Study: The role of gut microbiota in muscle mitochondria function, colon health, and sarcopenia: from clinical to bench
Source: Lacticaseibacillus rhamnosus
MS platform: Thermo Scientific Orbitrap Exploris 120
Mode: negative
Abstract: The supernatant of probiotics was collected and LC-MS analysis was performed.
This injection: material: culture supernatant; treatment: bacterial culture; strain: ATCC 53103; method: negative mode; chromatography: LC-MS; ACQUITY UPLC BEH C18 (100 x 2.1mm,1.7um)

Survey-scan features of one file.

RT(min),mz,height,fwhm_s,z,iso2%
2.51,83.0,9.4e4,5,-,-
2.51,355.1,7.9e4,5,-,-
2.51,151.1,5.6e4,5,-,-
2.52,193.1,1.2e6,3,-,-
2.52,284.1,8.2e5,3,-,-
2.52,223.1,6.0e5,3,-,-
2.52,452.3,3.1e5,3,-,-
2.52,271.1,2.5e5,4,-,-
2.52,205.1,1.9e5,3,-,-
2.52,476.3,1.3e5,5,-,-
2.52,491.2,1.2e5,3,-,-
2.52,439.2,1.1e5,4,-,-
2.52,159.0,8.5e4,3,-,-
2.52,789.4,6.8e4,4,-,-
2.53,313.1,6.9e5,3,-,-
2.53,535.2,4.1e5,3,-,-
2.53,250.1,3.2e5,3,-,-
2.53,343.1,2.1e5,4,-,-
2.53,461.2,1.8e5,5,-,-
2.53,551.2,1.3e5,3,-,-
2.53,293.2,9.5e4,8,-,-
2.53,438.2,9.0e4,6,-,-
2.53,787.4,8.0e4,4,-,-
2.53,145.0,8.0e4,7,-,-
2.53,522.2,7.2e4,3,-,-
2.53,348.1,5.7e4,4,-,-
2.53,350.2,4.4e4,5,-,-
2.55,431.2,1.8e5,3,-,-
2.55,100.0,8.3e4,4,-,-
2.56,441.2,2.8e5,3,-,-
2.56,247.0,2.5e5,3,-,-
2.56,337.1,1.9e5,3,-,-
2.56,296.1,1.1e5,3,-,-
2.57,105.0,1.5e6,8,-,-
2.57,468.1,1.4e6,3,1,9
2.57,398.1,1.1e6,3,1,-
2.57,141.0,8.3e5,11,-,-
2.57,234.1,3.5e5,4,-,-
2.57,305.1,3.3e5,4,-,-
2.57,197.1,2.0e5,11,-,-
